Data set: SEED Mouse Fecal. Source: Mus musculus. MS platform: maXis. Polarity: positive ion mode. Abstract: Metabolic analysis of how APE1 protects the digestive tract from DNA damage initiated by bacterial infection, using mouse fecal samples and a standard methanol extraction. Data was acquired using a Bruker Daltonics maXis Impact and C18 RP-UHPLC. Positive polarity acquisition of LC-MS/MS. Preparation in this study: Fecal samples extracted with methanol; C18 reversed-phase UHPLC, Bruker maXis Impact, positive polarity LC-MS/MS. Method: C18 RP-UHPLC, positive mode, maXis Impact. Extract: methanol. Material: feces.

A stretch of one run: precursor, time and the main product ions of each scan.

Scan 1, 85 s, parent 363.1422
86.036(11)
110.072(11)
111.057(7)
146.060(9)
150.055(15)
185.093(8)
188.070(34)
260.102(56)
261.107(9)
272.162(9)
278.113(49)
279.119(8)
304.093(100)
305.099(15)

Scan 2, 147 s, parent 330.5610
144.045(7)
162.055(100)
163.058(9)
190.050(5)
202.019(13)
220.029(8)
238.039(7)
246.008(18)
256.049(4)
264.019(20)
282.029(20)

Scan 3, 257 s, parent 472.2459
86.097(13)
168.066(7)
180.103(100)
181.108(15)
199.180(12)
229.080(6)
303.172(18)
333.177(15)
347.163(17)
351.185(33)
369.195(17)
405.247(11)
433.156(7)
451.170(7)

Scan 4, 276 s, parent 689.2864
180.103(50)
181.106(5)
299.140(100)
300.143(22)
303.171(16)
305.187(10)
379.097(4)
397.107(23)
398.110(4)
464.219(5)
591.321(5)

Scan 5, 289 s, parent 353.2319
105.071(12)
107.086(10)
123.081(10)
133.101(15)
145.101(9)
147.080(8)
147.117(10)
149.098(9)
159.117(13)
161.132(12)
171.116(10)
179.071(16)
213.164(12)
353.231(100)

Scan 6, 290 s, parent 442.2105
117.036(9)
123.041(11)
137.061(34)
145.029(64)
177.056(100)
178.059(19)
237.109(10)
308.069(16)
325.110(12)
351.089(47)
352.091(9)
353.247(19)
371.258(13)
440.203(10)

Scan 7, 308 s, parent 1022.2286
337.251(13)
338.256(5)
355.264(72)
356.269(23)
373.275(100)
374.280(35)
391.286(67)
392.291(24)
431.277(5)
743.469(4)
817.586(6)

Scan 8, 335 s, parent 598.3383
162.055(100)
163.058(11)
190.050(41)
191.054(5)
208.061(54)
209.064(7)
355.264(5)

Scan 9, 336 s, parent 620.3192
230.043(30)
289.942(6)
331.954(10)
351.961(8)
393.972(24)
413.978(13)
415.973(16)
455.988(23)
475.995(21)
477.990(39)
540.007(100)
541.009(15)
558.017(39)
620.317(24)

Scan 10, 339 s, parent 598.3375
162.055(100)
163.059(12)
190.050(41)
191.053(6)
208.061(59)
209.065(7)
355.263(14)
356.267(5)

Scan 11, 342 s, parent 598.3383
162.055(100)
163.059(10)
190.050(43)
191.054(5)
208.061(55)
209.064(7)
355.263(5)

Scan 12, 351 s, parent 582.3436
146.060(100)
147.063(11)
155.082(5)
162.056(21)
174.055(52)
175.056(4)
190.051(8)
192.066(52)
193.071(10)
208.062(10)
209.080(6)
240.102(4)
335.221(6)
355.264(15)

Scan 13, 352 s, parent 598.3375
162.055(100)
163.059(10)
190.050(47)
191.054(6)
208.061(77)
209.064(9)
355.264(46)
356.267(13)

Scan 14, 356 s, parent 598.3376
162.055(100)
163.058(10)
190.050(46)
191.053(6)
208.061(70)
209.064(8)
355.264(49)
356.267(14)

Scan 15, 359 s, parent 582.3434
146.060(100)
147.064(6)
162.055(33)
174.055(50)
175.058(6)
190.050(11)
192.066(58)
193.069(7)
208.061(17)
355.265(7)

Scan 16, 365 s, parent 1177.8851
339.269(9)
357.280(100)
358.283(40)
359.286(5)
375.290(28)
376.293(7)
767.581(5)
785.592(23)
786.595(13)

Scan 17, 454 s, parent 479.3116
109.101(9)
123.045(9)
123.079(11)
137.057(15)
165.092(14)
179.070(10)
187.037(16)
193.085(12)
237.108(8)
255.118(9)
395.254(9)
477.249(9)
477.353(16)
479.313(100)

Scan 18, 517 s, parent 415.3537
109.063(6)
119.085(8)
123.040(19)
123.079(9)
137.059(10)
137.094(7)
151.074(100)
152.078(13)
181.082(7)
191.105(21)
197.076(11)
209.077(19)
255.120(13)
283.116(6)

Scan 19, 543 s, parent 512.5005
123.041(17)
137.055(9)
181.083(10)
193.083(10)
197.077(10)
209.076(9)
228.231(10)
256.263(100)
257.267(18)
267.118(13)
274.275(10)
283.262(92)
284.267(20)
512.500(91)

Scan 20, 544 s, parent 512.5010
109.100(8)
123.042(23)
181.082(8)
195.097(9)
197.077(9)
209.080(11)
228.230(8)
256.263(100)
257.264(14)
274.272(11)
283.263(83)
284.266(20)
311.294(8)
512.501(89)

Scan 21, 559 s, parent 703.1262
123.040(19)
137.057(12)
195.098(7)
197.076(15)
209.075(9)
237.108(9)
311.141(10)
325.160(7)
329.154(13)
341.154(11)
385.180(11)
399.201(11)
701.507(8)
703.122(100)

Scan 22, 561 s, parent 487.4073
109.100(4)
123.041(10)
123.079(5)
137.056(3)
181.081(6)
183.062(4)
195.095(3)
197.077(7)
207.100(3)
209.078(7)
223.093(6)
255.118(4)
485.389(15)
487.406(100)

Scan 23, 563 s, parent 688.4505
123.040(23)
137.056(14)
195.099(12)
197.077(15)
209.075(13)
223.060(13)
223.093(12)
255.119(14)
329.152(26)
341.014(10)
355.066(29)
356.065(16)
359.025(18)
688.444(100)

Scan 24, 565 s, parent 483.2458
109.100(35)
123.041(100)
123.079(32)
137.056(51)
177.087(37)
181.080(54)
193.079(51)
195.096(33)
209.076(43)
223.091(42)
237.105(66)
267.116(36)
295.145(36)
481.232(39)

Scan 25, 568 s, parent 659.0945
123.039(25)
137.056(12)
181.081(17)
193.079(14)
195.097(12)
197.076(24)
209.076(22)
237.105(15)
255.117(16)
329.151(16)
341.149(12)
657.339(13)
657.504(21)
659.091(100)

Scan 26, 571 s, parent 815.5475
89.059(3)
117.090(3)
123.041(2)
133.085(3)
175.131(3)
177.110(2)
181.081(2)
186.121(2)
389.245(3)
447.290(4)
505.330(3)
563.372(3)
679.451(3)
815.548(100)

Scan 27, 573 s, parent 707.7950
117.090(5)
123.041(10)
133.084(7)
137.055(7)
137.095(4)
181.081(8)
195.097(7)
197.078(6)
209.075(6)
237.108(5)
255.116(8)
329.153(7)
447.285(4)
707.792(100)

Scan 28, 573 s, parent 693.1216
115.073(5)
123.041(7)
133.085(4)
137.056(7)
181.081(5)
193.081(4)
197.076(9)
223.090(4)
255.116(4)
295.147(4)
329.153(7)
385.178(5)
447.285(4)
693.117(100)

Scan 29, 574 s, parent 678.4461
99.080(6)
117.090(5)
123.041(13)
137.055(7)
181.081(8)
193.081(5)
197.076(7)
209.076(7)
255.118(5)
313.161(4)
341.149(4)
675.431(5)
675.511(4)
678.441(100)

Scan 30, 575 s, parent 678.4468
117.090(5)
123.040(10)
123.079(4)
137.055(5)
181.081(7)
197.076(9)
211.091(4)
223.091(4)
255.120(5)
271.110(4)
329.152(5)
675.419(4)
675.513(4)
678.442(100)

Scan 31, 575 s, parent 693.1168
109.102(5)
123.041(15)
123.079(7)
137.056(7)
175.129(7)
181.080(7)
193.081(7)
197.078(9)
209.076(7)
211.092(7)
255.117(8)
329.154(11)
621.407(6)
693.116(100)

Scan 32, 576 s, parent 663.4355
117.090(6)
123.040(11)
137.056(8)
153.050(6)
181.081(7)
193.083(5)
197.076(13)
209.076(6)
237.107(5)
255.118(8)
329.154(8)
551.322(5)
661.487(6)
663.432(100)

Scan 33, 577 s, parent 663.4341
117.089(7)
123.040(11)
137.056(7)
181.083(7)
193.081(7)
197.075(10)
211.092(6)
255.116(6)
329.150(9)
341.149(6)
345.148(7)
403.241(5)
661.494(6)
663.431(100)

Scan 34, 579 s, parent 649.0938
117.091(5)
123.040(16)
137.055(9)
181.081(7)
183.061(5)
197.077(9)
209.078(5)
235.127(4)
237.108(4)
255.118(7)
329.153(12)
365.185(4)
647.505(5)
649.091(100)

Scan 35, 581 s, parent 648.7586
123.040(23)
137.056(11)
181.082(14)
183.061(7)
195.098(7)
197.076(15)
237.106(8)
255.119(13)
267.115(6)
329.153(20)
341.153(7)
343.170(8)
645.518(7)
648.756(100)

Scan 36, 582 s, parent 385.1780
109.100(19)
121.062(29)
123.040(77)
137.056(33)
137.096(19)
179.103(32)
181.080(27)
183.060(43)
195.094(21)
197.076(31)
209.076(20)
237.107(40)
255.117(100)
385.177(18)

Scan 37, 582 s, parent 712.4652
123.041(7)
137.056(3)
175.133(3)
181.082(5)
195.098(4)
197.075(4)
209.075(3)
211.094(3)
237.107(5)
251.123(3)
255.116(5)
329.155(4)
349.186(3)
712.463(100)

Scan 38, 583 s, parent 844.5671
89.059(3)
117.090(4)
123.040(3)
133.085(3)
137.057(2)
175.131(2)
186.121(2)
389.243(3)
447.286(3)
505.326(3)
621.410(3)
679.439(2)
790.510(3)
844.568(100)

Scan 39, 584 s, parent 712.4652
117.089(3)
123.040(9)
133.084(4)
137.055(5)
181.082(3)
195.097(4)
197.075(6)
209.074(5)
223.091(4)
237.107(6)
251.122(4)
255.117(5)
329.155(4)
712.464(100)

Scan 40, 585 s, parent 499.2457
123.040(100)
137.055(42)
177.087(25)
179.064(28)
181.081(56)
193.081(35)
195.097(46)
221.111(25)
223.090(32)
237.105(25)
251.122(41)
255.116(37)
497.270(23)
499.247(26)

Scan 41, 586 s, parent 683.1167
117.090(4)
123.040(9)
137.056(6)
181.080(5)
193.082(5)
195.098(5)
197.076(5)
209.075(4)
211.089(4)
255.116(6)
323.142(4)
329.153(5)
447.286(4)
683.112(100)

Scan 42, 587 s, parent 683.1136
123.041(8)
123.079(3)
133.083(3)
137.057(5)
181.081(4)
193.083(3)
197.075(3)
209.077(4)
237.105(4)
253.102(3)
255.118(5)
329.151(4)
447.281(3)
683.111(100)

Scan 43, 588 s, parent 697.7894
123.040(7)
137.056(5)
177.087(4)
181.081(7)
193.080(5)
195.097(6)
197.077(5)
209.077(6)
237.108(4)
253.101(4)
255.116(4)
329.154(8)
447.286(6)
697.787(100)

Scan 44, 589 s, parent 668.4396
117.090(3)
123.040(5)
137.056(5)
181.082(5)
195.097(4)
197.075(5)
209.074(5)
223.091(3)
237.107(3)
255.117(4)
295.147(4)
329.152(5)
369.182(3)
668.436(100)

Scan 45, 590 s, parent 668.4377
117.090(4)
123.040(12)
137.055(6)
181.081(6)
197.077(4)
209.075(5)
237.106(4)
251.122(4)
255.116(4)
311.141(3)
329.152(4)
447.286(3)
665.325(3)
668.436(100)

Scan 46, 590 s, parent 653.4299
117.090(6)
123.040(18)
137.056(6)
175.131(5)
181.081(6)
195.098(4)
197.075(6)
209.077(6)
237.104(5)
329.151(9)
447.286(7)
505.326(4)
651.319(5)
653.428(100)

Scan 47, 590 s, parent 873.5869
117.090(3)
123.040(2)
157.120(2)
175.130(3)
186.120(2)
389.245(3)
447.286(3)
505.327(3)
563.370(3)
621.408(3)
679.451(3)
737.491(3)
795.532(2)
873.587(100)

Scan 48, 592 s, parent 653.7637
123.040(7)
137.055(5)
181.081(4)
193.080(4)
197.076(5)
209.077(4)
223.090(3)
251.123(3)
255.115(4)
295.147(4)
329.154(6)
367.168(3)
446.274(3)
653.761(100)

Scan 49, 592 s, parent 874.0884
117.090(2)
157.121(2)
175.130(2)
186.120(2)
389.242(3)
447.286(3)
505.329(3)
563.368(3)
621.407(3)
679.450(3)
737.487(2)
795.526(2)
872.579(4)
874.088(100)

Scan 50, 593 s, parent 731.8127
117.090(3)
123.040(4)
133.085(4)
137.056(3)
177.110(2)
181.081(4)
193.081(4)
197.075(3)
237.105(3)
255.118(3)
329.152(3)
387.193(3)
729.586(3)
731.808(100)

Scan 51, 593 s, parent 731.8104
89.058(3)
117.090(3)
123.040(7)
133.084(3)
137.056(4)
175.129(3)
181.080(3)
195.098(3)
197.073(4)
209.074(3)
255.115(4)
329.152(4)
729.564(3)
731.809(100)

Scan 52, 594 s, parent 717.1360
123.040(6)
133.085(4)
137.056(6)
181.081(4)
195.095(3)
197.076(5)
209.076(4)
255.116(5)
311.139(3)
329.153(5)
403.190(3)
715.447(4)
715.544(4)
717.134(100)

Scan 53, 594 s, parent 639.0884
123.040(12)
123.077(3)
137.055(7)
181.081(7)
195.098(4)
197.077(8)
209.078(5)
211.092(4)
235.126(4)
237.105(5)
255.115(6)
329.155(4)
637.313(4)
639.086(100)

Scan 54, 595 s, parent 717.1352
117.090(4)
123.039(6)
133.083(3)
137.056(3)
181.081(4)
197.075(5)
209.075(5)
237.106(4)
329.151(5)
669.393(5)
670.400(4)
702.394(4)
715.535(3)
717.133(100)

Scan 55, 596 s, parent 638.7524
123.040(10)
137.055(9)
181.080(5)
193.080(5)
195.095(6)
197.076(8)
209.076(5)
221.110(4)
223.092(5)
237.107(5)
255.115(6)
295.146(4)
329.153(8)
638.752(100)

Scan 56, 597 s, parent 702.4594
99.079(3)
117.089(4)
123.039(7)
137.056(4)
181.082(3)
197.076(3)
211.090(4)
223.090(3)
237.106(3)
255.116(4)
329.152(4)
341.154(3)
698.972(4)
702.458(100)

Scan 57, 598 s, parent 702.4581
115.074(3)
117.089(3)
123.040(9)
137.054(5)
181.081(4)
195.095(4)
197.075(4)
237.106(3)
255.116(4)
329.149(4)
389.244(3)
447.282(3)
699.534(3)
702.456(100)

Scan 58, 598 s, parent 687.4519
117.089(4)
123.040(7)
137.055(5)
181.080(7)
195.096(5)
197.074(6)
209.074(4)
237.105(5)
255.116(5)
329.151(7)
385.178(4)
685.428(7)
685.558(11)
687.447(100)

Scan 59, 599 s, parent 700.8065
117.090(42)
123.039(100)
137.055(54)
181.081(60)
197.077(49)
209.075(38)
255.117(44)
329.150(53)
447.286(38)
679.452(33)
697.446(69)
697.781(39)
698.468(57)
698.976(61)

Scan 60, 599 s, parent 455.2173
121.061(23)
123.040(100)
137.055(50)
181.080(43)
183.059(26)
197.075(37)
209.075(50)
223.089(26)
237.105(46)
251.122(23)
255.117(28)
267.115(36)
325.157(27)
455.216(23)

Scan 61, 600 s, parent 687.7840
123.040(6)
137.056(4)
181.079(4)
183.059(3)
195.096(4)
209.075(4)
255.117(3)
329.154(4)
385.178(3)
389.243(3)
447.285(3)
685.425(4)
685.556(7)
687.782(100)

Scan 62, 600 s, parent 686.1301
117.089(66)
123.040(100)
137.055(63)
181.080(65)
197.075(74)
209.075(62)
237.106(51)
255.116(44)
329.147(59)
389.245(48)
447.282(44)
682.771(45)
683.446(46)
683.543(44)

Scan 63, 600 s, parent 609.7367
123.040(8)
137.054(4)
179.065(4)
181.080(7)
193.081(4)
195.098(4)
197.072(4)
251.121(4)
255.117(5)
389.246(5)
409.259(4)
447.283(5)
563.372(4)
609.734(100)

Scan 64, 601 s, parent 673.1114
123.040(5)
137.055(5)
179.066(3)
181.081(4)
195.096(3)
197.075(4)
209.074(4)
255.117(3)
313.154(4)
329.151(5)
369.181(3)
671.419(7)
671.544(6)
673.107(100)

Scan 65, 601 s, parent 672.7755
117.089(5)
123.040(10)
137.055(5)
181.080(4)
195.096(3)
197.075(5)
223.090(3)
237.106(4)
255.115(3)
311.141(3)
329.152(7)
387.194(3)
447.288(3)
672.773(100)

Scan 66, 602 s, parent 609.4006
123.039(9)
137.054(5)
179.065(3)
181.080(5)
193.080(4)
197.075(4)
209.075(4)
237.106(5)
307.147(3)
323.141(3)
329.151(4)
389.244(4)
447.285(5)
609.400(100)

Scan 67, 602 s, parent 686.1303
123.040(100)
137.054(60)
181.082(70)
193.081(56)
195.097(54)
197.074(56)
209.076(43)
237.106(44)
253.102(38)
255.115(64)
329.152(71)
447.282(39)
682.432(39)
683.547(42)

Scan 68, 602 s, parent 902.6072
117.089(2)
175.130(2)
186.120(2)
389.247(3)
447.281(2)
505.327(3)
563.365(2)
621.404(3)
679.447(3)
680.447(2)
737.488(3)
795.526(2)
853.566(2)
902.605(100)

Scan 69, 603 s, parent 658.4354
117.089(5)
123.040(10)
137.054(6)
181.080(7)
193.080(5)
195.095(5)
197.074(6)
209.075(6)
255.115(5)
329.153(10)
341.151(5)
389.244(4)
655.546(5)
658.432(100)

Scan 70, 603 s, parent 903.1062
117.089(2)
123.040(2)
175.128(2)
186.120(1)
389.244(2)
447.285(3)
505.325(3)
563.366(3)
621.406(2)
679.446(3)
737.490(2)
795.531(2)
901.592(3)
903.106(100)

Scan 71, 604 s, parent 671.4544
123.040(98)
181.080(100)
193.081(44)
195.097(56)
197.076(59)
209.075(76)
237.108(58)
255.115(68)
295.147(43)
311.140(53)
329.150(76)
341.150(50)
369.183(63)
447.284(52)

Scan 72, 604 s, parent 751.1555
89.059(2)
117.089(3)
123.040(4)
133.085(3)
137.055(3)
175.130(2)
177.110(2)
181.081(2)
195.100(2)
197.075(3)
255.117(3)
329.151(2)
403.187(2)
751.154(100)

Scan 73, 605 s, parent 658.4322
123.039(6)
181.079(4)
195.095(4)
197.074(5)
209.074(4)
223.091(3)
255.116(3)
311.139(2)
325.157(3)
329.150(4)
341.146(3)
389.249(2)
655.550(4)
658.431(100)

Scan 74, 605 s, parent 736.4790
89.059(2)
117.090(3)
123.039(4)
133.084(2)
181.082(3)
195.096(2)
197.076(2)
209.076(2)
237.106(2)
255.113(3)
329.150(2)
387.190(2)
403.188(2)
736.477(100)

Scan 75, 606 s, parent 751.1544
89.059(3)
117.089(3)
123.040(4)
133.084(3)
175.131(2)
181.080(2)
197.075(3)
209.074(3)
329.155(3)
389.239(2)
447.277(3)
505.316(3)
563.363(2)
751.152(100)

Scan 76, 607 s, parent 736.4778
89.058(2)
117.089(3)
123.039(5)
133.083(3)
137.055(2)
175.130(2)
181.080(3)
197.074(3)
209.075(3)
237.105(2)
255.115(2)
329.149(2)
454.271(2)
736.476(100)

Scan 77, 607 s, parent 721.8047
117.089(3)
123.040(5)
137.054(2)
175.130(2)
181.080(3)
197.075(3)
209.076(3)
255.116(3)
329.147(2)
389.241(2)
403.187(4)
719.205(3)
719.453(4)
721.801(100)

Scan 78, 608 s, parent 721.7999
117.088(4)
123.038(4)
133.082(3)
137.055(2)
179.063(3)
181.079(2)
195.094(2)
197.074(3)
209.071(2)
237.105(2)
255.115(2)
329.148(2)
719.455(3)
721.799(100)

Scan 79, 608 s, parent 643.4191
123.038(14)
137.055(6)
181.080(6)
195.096(4)
197.074(4)
209.075(4)
237.104(5)
255.115(4)
313.155(3)
329.149(7)
341.147(3)
409.254(3)
641.494(4)
643.418(100)

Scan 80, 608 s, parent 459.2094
121.061(24)
123.038(100)
137.054(68)
179.065(23)
181.079(46)
183.058(29)
193.079(21)
195.095(29)
197.074(56)
237.106(28)
255.114(59)
269.129(31)
329.149(24)
457.330(23)

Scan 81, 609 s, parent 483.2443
123.039(100)
137.054(34)
177.086(34)
179.062(29)
181.079(64)
193.079(42)
209.071(44)
223.088(57)
235.125(34)
237.105(59)
255.112(31)
293.129(29)
295.146(35)
481.231(33)

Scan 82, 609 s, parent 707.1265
115.072(2)
117.089(4)
123.038(5)
133.083(2)
137.055(3)
181.080(3)
195.094(3)
197.073(4)
237.105(3)
255.114(4)
329.148(3)
387.190(3)
403.184(3)
707.123(100)

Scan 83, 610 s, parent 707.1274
117.088(2)
123.040(4)
137.055(2)
175.129(2)
181.078(3)
197.073(2)
211.089(3)
237.102(2)
329.149(2)
385.174(2)
403.189(2)
505.322(2)
705.350(2)
707.125(100)

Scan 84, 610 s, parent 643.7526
123.039(7)
137.056(5)
181.080(4)
195.094(4)
197.074(7)
209.074(4)
211.088(3)
237.103(5)
255.115(5)
267.116(3)
325.153(3)
329.150(7)
341.146(4)
643.753(100)

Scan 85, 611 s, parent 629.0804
117.089(4)
123.039(5)
137.055(3)
181.079(4)
195.097(3)
255.114(4)
329.149(5)
389.245(4)
447.284(5)
505.324(3)
563.364(4)
621.404(4)
627.515(7)
629.080(100)

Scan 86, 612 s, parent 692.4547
117.090(2)
123.040(4)
137.056(4)
157.119(2)
181.082(3)
195.096(2)
197.075(3)
211.089(2)
255.116(3)
329.151(5)
387.193(2)
389.243(2)
689.549(2)
692.452(100)

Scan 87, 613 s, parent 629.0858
123.041(5)
137.056(3)
181.081(3)
209.076(2)
255.117(3)
329.152(4)
389.245(3)
409.261(3)
438.281(3)
447.287(3)
563.372(3)
621.408(3)
627.523(5)
629.084(100)

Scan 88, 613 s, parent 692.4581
117.089(2)
123.040(4)
181.081(2)
195.097(2)
197.075(2)
209.075(2)
255.117(2)
295.148(2)
329.153(4)
387.195(2)
389.244(2)
417.260(2)
447.285(2)
692.457(100)

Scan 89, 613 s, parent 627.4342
123.040(100)
137.055(76)
181.081(51)
197.076(67)
255.118(53)
325.156(57)
329.153(64)
389.247(73)
447.288(87)
505.326(63)
563.372(58)
621.407(76)
624.029(94)
625.301(53)

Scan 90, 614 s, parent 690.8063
117.090(37)
123.041(100)
137.055(59)
181.083(76)
193.082(37)
195.098(40)
197.076(39)
255.117(77)
313.158(39)
329.152(90)
385.176(36)
405.241(36)
447.284(52)
687.564(39)

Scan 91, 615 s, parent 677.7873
123.041(4)
137.056(3)
181.082(3)
197.077(3)
209.077(2)
329.154(3)
389.251(2)
447.289(3)
453.285(2)
505.329(3)
674.932(4)
675.179(5)
675.441(4)
677.784(100)
